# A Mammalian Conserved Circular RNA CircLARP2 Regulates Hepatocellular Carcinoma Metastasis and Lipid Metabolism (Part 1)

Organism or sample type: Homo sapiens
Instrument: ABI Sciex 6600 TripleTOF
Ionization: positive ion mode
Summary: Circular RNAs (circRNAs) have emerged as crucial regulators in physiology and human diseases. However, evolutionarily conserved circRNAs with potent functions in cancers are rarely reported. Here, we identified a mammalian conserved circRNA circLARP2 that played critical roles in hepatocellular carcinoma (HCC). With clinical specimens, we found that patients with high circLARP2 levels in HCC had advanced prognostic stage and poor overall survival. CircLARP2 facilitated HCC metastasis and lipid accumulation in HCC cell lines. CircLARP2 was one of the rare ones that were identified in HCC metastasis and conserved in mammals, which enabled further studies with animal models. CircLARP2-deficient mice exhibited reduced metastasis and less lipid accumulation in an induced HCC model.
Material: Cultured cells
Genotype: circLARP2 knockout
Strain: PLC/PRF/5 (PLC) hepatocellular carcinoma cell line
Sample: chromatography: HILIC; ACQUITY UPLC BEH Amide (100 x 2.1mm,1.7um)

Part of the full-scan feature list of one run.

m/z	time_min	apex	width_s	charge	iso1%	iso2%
449.074	8.09	3.0e3	7	-	-	-
624.579	8.09	2.6e3	4	-	-	-
423.124	8.09	2.1e3	10	-	-	-
646.165	8.11	1.1e4	3	1	30	-
250.090	8.11	4.3e3	8	1	18	-
342.853	8.11	2.7e3	2	-	-	-
628.154	8.11	2.6e3	6	-	-	-
205.082	8.11	2.2e3	6	-	-	-
444.028	8.12	5.2e3	5	-	-	-
179.128	8.12	5.0e3	7	-	-	-
409.110	8.12	4.4e3	10	-	-	-
601.332	8.12	2.4e3	12	-	-	-
214.647	8.12	2.0e3	5	-	-	-
506.952	8.14	7.7e3	5	-	-	-
240.170	8.14	6.0e3	6	-	-	-
234.129	8.14	5.7e3	4	-	-	-
205.153	8.14	5.1e3	10	-	-	-
306.217	8.14	3.7e3	5	-	-	-
134.028	8.14	2.6e3	13	-	-	-
969.165	8.14	2.5e3	3	-	-	-
334.210	8.14	2.5e3	5	-	-	-
631.073	8.14	2.4e3	5	-	-	-
256.926	8.14	2.0e3	8	-	-	-
185.126	8.15	1.6e4	8	2	31	-
130.085	8.15	1.1e4	24	-	-	-
406.143	8.15	8.2e3	5	-	-	-
378.112	8.15	6.8e3	3	-	-	-
241.892	8.15	4.0e3	5	-	-	-
233.634	8.15	2.4e3	4	-	-	-
185.130	8.16	1.2e4	5	-	-	-
501.998	8.16	1.2e4	6	-	-	-
371.260	8.16	4.8e3	11	-	-	-
351.237	8.16	4.6e3	6	-	-	-
343.232	8.16	3.5e3	8	-	-	-
429.044	8.16	2.5e3	8	-	-	-
205.086	8.16	2.1e3	6	-	-	-
744.080	8.17	1.4e4	4	1	36	8
156.042	8.17	3.0e3	11	-	-	-
158.950	8.17	2.3e3	12	-	-	-
250.095	8.18	4.0e3	9	-	-	-
170.094	8.19	4.4e3	5	-	-	-
359.188	8.19	4.0e3	6	-	-	-
870.298	8.19	2.5e3	4	-	-	-
232.167	8.20	7.4e3	20	-	-	-
556.129	8.20	6.0e3	7	1	43	-
308.081	8.20	5.8e3	3	-	-	-
429.085	8.20	3.7e3	6	-	-	-
234.088	8.21	1.1e4	3	-	-	-
796.217	8.21	4.4e3	6	-	-	-
818.200	8.21	3.4e3	3	-	-	-
354.123	8.21	2.4e3	4	-	-	-
483.986	8.22	7.6e3	5	-	-	-
241.031	8.22	5.4e3	8	-	-	-
184.870	8.22	2.0e3	11	-	-	-
444.026	8.23	3.4e3	4	-	-	-
668.039	8.23	2.6e3	6	-	-	-
889.116	8.24	1.2e4	3	-	-	-
243.157	8.24	9.2e3	3	-	-	-
243.659	8.24	5.7e3	4	-	-	-
465.112	8.24	3.2e3	3	-	-	-
166.061	8.25	1.8e4	17	-	-	-
485.308	8.25	1.1e4	4	-	-	-
366.000	8.26	1.5e4	18	-	-	-
222.026	8.26	9.7e3	17	-	-	-
205.156	8.26	4.6e3	4	-	-	-
426.135	8.26	3.5e3	8	-	-	-
284.047	8.26	2.7e3	8	-	-	-
185.505	8.26	2.5e3	6	-	-	-
241.027	8.27	3.8e3	8	-	-	-
485.302	8.29	8.7e3	4	-	-	-
296.118	8.29	3.8e3	6	-	-	-
71.071	8.29	3.2e3	11	-	-	-
916.332	8.29	2.5e3	4	-	-	-
184.941	8.29	2.2e3	8	-	-	-
80.973	8.30	9.0e3	8	-	-	-
60.079	8.30	2.8e3	10	-	-	-
573.183	8.30	2.7e3	8	-	-	-
184.735	8.31	4.1e3	10	-	-	-
288.170	8.31	4.0e3	5	-	-	-
755.242	8.31	3.3e3	11	-	-	-
184.679	8.31	2.9e3	5	-	-	-
592.151	8.31	2.5e3	7	-	-	-
386.112	8.31	2.1e3	4	-	-	-
582.210	8.32	4.5e3	4	-	-	-
198.089	8.32	3.1e3	9	-	-	-
400.140	8.32	2.7e3	6	-	-	-
733.270	8.34	9.8e3	11	1	25	-
948.214	8.34	5.1e3	3	-	-	-
322.992	8.34	3.9e3	5	-	-	-
466.296	8.34	3.9e3	9	-	-	-
319.999	8.34	3.3e3	7	-	-	-
184.513	8.34	2.9e3	11	-	-	-
509.077	8.34	2.8e3	5	-	-	-
147.111	8.35	1.2e4	4	-	-	-
353.118	8.35	6.3e3	12	-	-	-
187.079	8.35	5.5e3	7	-	-	-
105.109	8.35	5.4e3	12	-	-	-
1014.342	8.35	2.1e3	2	-	-	-
572.187	8.36	1.1e4	11	-	-	-
1049.381	8.36	2.6e3	4	1	46	-
105.111	8.37	5.5e3	3	-	-	-
206.154	8.37	1.0e4	1	-	-	-
205.152	8.37	7.6e3	5	-	-	-
207.057	8.37	6.2e3	10	-	-	-
228.079	8.37	4.6e3	17	-	-	-
184.657	8.37	2.2e3	9	-	-	-
146.981	8.38	7.5e3	14	-	-	-
282.039	8.38	4.5e3	1	-	-	-
126.001	8.38	2.3e3	13	-	-	-
409.103	8.38	2.6e3	3	-	-	-
670.153	8.38	2.5e3	3	-	-	-
134.026	8.38	3.9e3	2	-	-	-
592.162	8.38	3.7e3	11	-	-	-
147.114	8.39	9.0e3	2	-	-	-
232.167	8.39	8.8e3	10	-	-	-
205.155	8.39	7.9e3	1	-	-	-
582.204	8.39	5.2e3	3	-	-	-
296.117	8.39	4.5e3	3	-	-	-
733.260	8.39	4.7e3	4	-	-	-
988.308	8.39	4.5e3	3	-	-	-
250.090	8.39	2.5e3	8	-	-	-
390.119	8.39	7.1e3	11	-	-	-
242.643	8.39	7.1e3	2	-	-	-
428.104	8.39	5.6e3	15	-	-	-
988.105	8.39	3.4e3	2	-	-	-
487.093	8.40	5.7e3	13	-	-	-
379.138	8.40	2.7e3	4	-	-	-
509.076	8.41	4.1e3	3	-	-	-
263.053	8.41	3.8e3	3	-	-	-
993.510	8.41	1.9e4	1	-	-	-
993.910	8.41	1.2e4	2	-	-	-
466.298	8.41	3.1e3	3	-	-	-
993.303	8.42	1.2e4	2	1	17	-
993.712	8.42	8.8e3	3	-	-	-
994.110	8.42	6.2e3	2	-	-	-
233.170	8.42	4.7e3	2	-	-	-
710.212	8.42	4.5e3	3	-	-	-
828.088	8.43	5.5e3	3	3	80	-
304.027	8.43	4.1e3	8	-	-	-
710.084	8.43	2.9e3	3	-	-	-
664.100	8.43	2.4e3	3	-	-	-
827.920	8.43	1.1e4	2	-	-	-
296.111	8.43	4.1e3	4	-	-	-
573.184	8.43	3.1e3	9	-	-	-
246.182	8.44	3.6e3	6	-	-	-
709.932	8.44	2.8e3	3	-	-	-
264.042	8.45	2.5e3	10	-	-	-
401.141	8.45	2.2e3	4	-	-	-
184.803	8.45	2.1e3	4	-	-	-
147.112	8.46	1.2e4	4	-	-	-
110.070	8.46	8.8e3	9	-	-	-
204.084	8.46	3.0e3	3	-	-	-
326.011	8.46	2.6e3	3	-	-	-
184.736	8.46	2.5e3	3	-	-	-
1194.413	8.46	2.2e3	4	-	-	-
582.210	8.47	3.5e3	5	-	-	-
130.085	8.48	1.4e4	25	-	-	-
242.124	8.48	2.6e3	6	-	-	-
149.022	8.49	3.5e3	9	-	-	-
187.082	8.49	2.6e3	4	-	-	-
357.250	8.49	2.2e3	2	-	-	-
326.016	8.49	2.2e3	2	-	-	-
296.114	8.49	6.2e3	2	-	-	-
206.152	8.49	4.0e3	3	-	-	-
428.111	8.50	5.5e3	2	-	-	-
348.071	8.50	4.2e3	5	-	-	-
509.074	8.50	2.5e3	23	-	-	-
353.125	8.50	5.4e3	5	-	-	-
425.041	8.50	2.1e3	4	-	-	-
176.123	8.50	2.9e3	3	-	-	-
171.150	8.50	2.7e3	2	-	-	-
156.149	8.50	2.1e3	9	-	-	-
166.062	8.51	1.1e4	10	-	-	-
429.099	8.51	2.3e3	10	-	-	-
184.509	8.51	2.3e3	2	-	-	-
242.643	8.51	2.6e3	1	-	-	-
390.119	8.51	2.4e3	4	-	-	-
205.152	8.52	7.7e3	3	-	-	-
582.204	8.52	4.5e3	6	-	-	-
484.271	8.52	4.0e3	4	-	-	-
304.033	8.52	2.3e3	2	-	-	-
613.158	8.52	2.3e3	3	-	-	-
428.030	8.53	4.0e3	3	-	-	-
206.156	8.53	3.7e3	3	-	-	-
250.096	8.53	7.8e3	3	-	-	-
296.117	8.53	6.8e3	2	-	-	-
401.148	8.53	5.7e3	2	-	-	-
774.140	8.53	5.0e3	5	2	61	-
773.883	8.53	3.1e3	2	-	-	-
242.638	8.54	4.3e3	3	-	-	-
687.246	8.54	3.6e3	3	-	-	-
85.910	8.54	2.7e3	3	-	-	-
84.080	8.55	8.2e3	17	-	-	-
773.894	8.55	4.5e3	3	2	101	-
690.237	8.55	2.2e3	8	-	-	-
203.148	8.55	1.4e4	11	1	11	-
246.181	8.55	4.2e3	9	-	-	-
149.019	8.55	2.6e3	4	-	-	-
309.162	8.55	2.2e3	8	-	-	-
105.109	8.55	2.1e3	6	-	-	-
